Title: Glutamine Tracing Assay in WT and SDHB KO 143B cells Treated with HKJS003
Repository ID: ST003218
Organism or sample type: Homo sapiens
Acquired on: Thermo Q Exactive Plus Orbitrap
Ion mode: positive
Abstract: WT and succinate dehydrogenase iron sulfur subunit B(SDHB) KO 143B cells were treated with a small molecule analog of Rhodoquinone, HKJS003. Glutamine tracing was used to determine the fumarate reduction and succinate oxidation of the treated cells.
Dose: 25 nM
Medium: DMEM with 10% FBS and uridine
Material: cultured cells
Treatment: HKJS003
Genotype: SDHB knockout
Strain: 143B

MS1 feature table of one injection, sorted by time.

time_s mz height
617 870.308 3.4e4
617 135.081 3.0e4
619 266.109 3.6e4
619 187.181 3.3e4
619 168.102 3.3e4
620 288.134 4.4e5
620 289.131 2.8e5
620 277.103 1.1e5
620 284.114 8.9e4
620 286.127 8.8e4
620 706.226 4.9e4
620 287.124 4.7e4
620 526.432 4.3e4
620 405.173 3.5e4
622 298.097 1.1e5
622 155.107 3.7e4
622 287.130 3.1e4
623 405.023 9.2e4
623 243.074 6.0e4
623 442.147 2.9e4
624 100.076 3.3e5
624 263.088 4.5e4
624 617.823 4.2e4
624 176.103 3.7e4
626 142.948 4.2e5
626 336.140 1.2e5
626 291.082 1.0e5
626 290.146 7.8e4
626 134.045 6.7e4
626 237.955 5.6e4
626 380.858 5.2e4
626 322.874 4.2e4
626 230.964 4.0e4
626 190.050 3.9e4
626 326.014 3.3e4
627 330.073 1.6e5
627 262.907 1.3e5
627 278.910 8.9e4
627 313.064 7.6e4
627 262.140 5.7e4
627 300.984 5.3e4
627 201.973 4.7e4
627 218.984 3.9e4
627 127.123 3.8e4
627 208.982 3.7e4
627 250.093 3.7e4
627 705.938 3.7e4
627 382.866 3.6e4
627 281.939 3.2e4
629 158.922 5.4e4
629 160.153 3.3e4
629 358.876 3.3e4
629 142.159 3.0e4
629 139.076 3.0e4
629 165.102 2.9e4
629 399.172 2.9e4
629 383.218 2.5e4
630 156.991 1.8e5
630 234.077 1.5e5
630 335.090 1.4e5
630 183.975 1.1e5
630 158.986 7.2e4
630 106.053 4.5e4
632 188.176 1.5e5
632 331.070 5.0e4
632 168.066 4.3e4
632 208.133 3.5e4
632 97.085 3.5e4
632 72.045 3.3e4
632 198.944 3.3e4
632 656.161 2.8e4
633 300.892 8.5e4
633 128.954 8.3e4
633 650.148 6.8e4
633 645.132 5.3e4
633 145.097 4.4e4
633 240.925 4.3e4
633 118.083 3.8e4
633 394.017 3.7e4
633 278.881 3.6e4
633 97.040 3.4e4
633 139.988 3.1e4
633 120.966 2.9e4
635 484.277 1.7e5
635 340.081 9.6e4
635 336.087 9.0e4
635 651.146 7.0e4
635 180.904 3.7e4
635 206.190 3.7e4
635 379.916 3.4e4
635 187.181 2.4e4
636 164.930 1.3e5
636 220.926 1.2e5
636 269.248 2.9e4
636 230.175 2.7e4
638 358.234 3.6e4
638 216.160 2.7e4
639 238.038 1.7e5
639 536.374 3.3e4
639 399.034 3.1e4
639 105.070 2.4e4
640 91.055 6.6e4
640 168.102 2.8e4
640 143.118 2.6e4
640 163.076 2.4e4
642 74.061 4.9e5
642 106.053 3.7e4
642 333.300 2.9e4
643 106.087 3.6e4
643 183.169 2.4e4
645 277.103 2.5e5
645 641.156 2.1e5
645 645.175 1.1e5
645 288.134 7.6e4
645 310.088 6.6e4
645 287.137 5.6e4
645 160.133 3.4e4
645 227.201 3.0e4
645 108.057 2.8e4
645 117.068 2.6e4
646 146.165 2.8e5
646 205.155 1.8e5
646 259.093 8.8e4
646 399.145 6.7e4
646 129.139 6.4e4
646 283.117 5.1e4
646 644.167 4.7e4
646 282.120 4.4e4
646 75.103 3.7e4
646 638.151 3.7e4
646 313.176 3.7e4
646 657.126 3.6e4
646 280.163 3.6e4
646 107.071 3.3e4
646 662.141 3.1e4
648 622.186 3.8e5
648 675.094 2.3e5
648 640.159 2.1e5
648 262.051 1.5e5
648 680.111 1.4e5
648 635.142 1.2e5
648 646.173 1.2e5
648 636.141 9.7e4
648 671.076 8.7e4
648 679.111 7.3e4
648 225.173 7.0e4
648 309.592 6.1e4
648 222.112 5.0e4
648 309.166 4.9e4
648 639.150 4.6e4
648 307.083 4.1e4
648 313.321 3.2e4
648 241.216 2.9e4
648 258.207 2.9e4
648 133.086 2.5e4
649 617.168 3.4e5
649 616.171 3.2e5
649 676.092 2.1e5
649 674.096 1.5e5
649 681.108 1.3e5
649 670.078 1.1e5
649 669.079 9.5e4
649 269.101 4.9e4
649 147.078 4.8e4
649 673.087 4.6e4
649 312.599 4.6e4
649 70.049 4.1e4
649 140.011 3.8e4
649 149.058 3.7e4
649 138.066 3.2e4
649 200.165 3.2e4
651 83.061 5.3e5
651 258.110 2.9e5
651 310.091 6.1e4
651 117.139 4.6e4
651 230.175 3.4e4
651 285.069 3.2e4
652 206.152 3.0e5
652 263.088 2.9e5
652 245.077 1.5e5
652 118.090 4.5e4
652 273.115 3.6e4
652 257.099 2.9e4
653 271.054 1.2e5
653 254.082 1.1e5
653 299.014 7.4e4
653 250.069 6.5e4
653 118.082 5.7e4
653 186.124 4.5e4
653 257.153 4.4e4
653 231.061 4.1e4
653 130.154 3.9e4
653 87.045 2.7e4
653 174.113 2.4e4
655 259.021 1.7e5
655 253.085 8.6e4
655 166.015 6.9e4
655 277.032 6.0e4
655 135.081 3.1e4
656 547.972 1.9e5
656 506.944 8.9e4
656 523.972 7.6e4
656 164.921 4.7e4
656 322.090 4.0e4
656 183.965 4.0e4
656 155.107 3.3e4
656 121.101 3.2e4
656 377.229 2.6e4
656 168.978 2.5e4
658 506.960 2.8e5
658 142.939 8.7e4
658 107.079 2.8e4
658 82.014 2.5e4
659 530.034 3.0e5
659 528.941 8.8e4
659 552.017 5.7e4
659 290.978 4.6e4
659 111.044 3.4e4
659 316.101 3.2e4
661 335.021 8.4e4
661 132.077 4.8e4
661 375.224 4.6e4
661 337.016 4.2e4
661 310.009 4.1e4
661 124.059 4.0e4
661 182.081 3.6e4
661 604.923 3.2e4
661 166.046 3.1e4
661 172.147 2.9e4
661 215.016 2.8e4
661 213.094 2.7e4
662 241.012 9.2e4
662 331.007 8.5e4
662 301.070 7.7e4
662 297.057 7.2e4
662 260.044 6.5e4
662 256.030 6.1e4
662 333.002 3.9e4
662 333.014 3.0e4
662 141.066 2.8e4
662 243.027 2.7e4
662 244.191 2.6e4
664 236.998 9.1e4
664 289.981 6.8e4
664 294.992 4.7e4
664 298.187 4.1e4
664 188.116 3.8e4
664 183.169 3.6e4
664 312.106 3.4e4
664 97.040 3.0e4
664 219.030 2.9e4
664 180.067 2.3e4
664 182.118 2.3e4
665 293.994 6.6e4
665 259.191 3.4e4
665 206.191 3.2e4
665 133.080 3.2e4
665 251.185 3.2e4
665 106.087 2.6e4
665 183.102 2.4e4
667 322.993 2.0e5
667 133.099 1.0e5
667 400.970 7.1e4
667 444.032 4.1e4
667 164.128 3.7e4
667 420.332 2.8e4
668 341.004 1.3e5
668 386.061 8.5e4
668 406.949 5.2e4
668 606.085 4.2e4
668 130.164 3.8e4
668 150.058 3.6e4
668 344.228 3.1e4
669 362.985 2.7e5
669 440.963 5.8e4
669 101.060 3.1e4
669 117.068 2.9e4
669 131.156 2.8e4
669 201.160 2.3e4
671 384.967 2.0e5
671 400.941 4.0e4
671 560.471 3.5e4
671 436.342 3.4e4
671 168.102 3.2e4
671 258.206 2.8e4
672 118.082 5.0e4
672 160.133 2.6e4
674 422.952 4.2e4
674 138.103 4.0e4
674 526.432 3.6e4
674 133.086 3.3e4
674 161.096 3.2e4
674 220.170 2.8e4
674 138.066 2.7e4
674 214.180 2.5e4
675 230.175 3.6e4
675 139.053 3.1e4
677 484.990 3.9e5
677 483.992 1.3e5
677 123.092 3.9e4
677 114.055 3.4e4
677 169.097 3.2e4
677 225.149 2.6e4
677 200.128 2.5e4
677 163.123 2.4e4
678 505.975 3.3e4
678 310.087 3.0e4
678 194.154 2.5e4
680 258.110 2.1e5
680 506.972 5.6e4
680 117.139 3.3e4
680 400.244 3.0e4
681 70.066 3.3e5
681 188.129 3.7e4
681 257.153 2.9e4
681 285.200 2.5e4
682 177.087 1.8e5
682 155.079 6.3e4
682 495.076 3.8e4
682 331.070 2.8e4
682 87.045 2.4e4
684 177.061 5.5e4
684 147.078 4.7e4
684 72.045 3.4e4
684 154.098 3.3e4
684 183.102 3.0e4
684 191.139 2.6e4
685 344.185 4.1e4
685 143.118 3.2e4
685 105.070 2.9e4
687 233.655 5.3e4
687 134.094 3.9e4
687 192.123 3.6e4
687 399.145 3.5e4
687 141.091 3.4e4
687 174.113 3.4e4
688 330.073 1.1e5
688 118.091 6.5e4
688 130.164 5.4e4
688 685.204 3.9e4
688 377.229 3.3e4
688 74.118 3.1e4
688 238.228 3.1e4
688 84.064 2.7e4
688 333.300 2.7e4
690 184.133 3.4e4
690 205.086 2.6e4
691 345.080 1.6e5
691 344.071 3.3e4
691 759.223 3.0e4
691 343.073 2.9e4
691 313.321 2.9e4
691 708.512 2.8e4
691 108.057 2.4e4
693 121.088 1.9e5
693 346.077 1.2e5
693 150.059 9.0e4
693 446.084 4.9e4
693 167.090 4.3e4
693 117.068 4.0e4
693 74.106 3.0e4
693 182.081 2.9e4
693 111.075 2.6e4
693 196.133 2.6e4
693 94.046 2.4e4
694 340.063 1.9e5
694 424.102 1.5e5
694 119.086 5.9e4
694 341.060 5.0e4
694 132.066 4.3e4
694 220.118 3.4e4
694 167.118 2.5e4
694 227.201 2.5e4
694 368.059 2.3e4
696 367.062 4.3e4
696 411.020 3.2e4
696 88.058 2.9e4
697 377.052 5.1e5
697 395.014 5.0e4
697 362.045 4.8e4
697 380.045 4.5e4
697 272.222 2.7e4
698 378.049 3.9e5
698 185.129 2.3e5
698 152.082 3.1e4
700 379.047 9.1e4
700 400.031 9.0e4
700 189.135 8.4e4
700 183.110 7.9e4
700 376.042 5.2e4
700 107.071 3.4e4
700 139.076 3.3e4
700 158.081 3.3e4
700 149.096 3.2e4
700 241.216 3.1e4
700 156.133 2.8e4
700 221.017 2.3e4
701 373.032 1.4e5
701 300.892 5.2e4
701 406.003 3.6e4
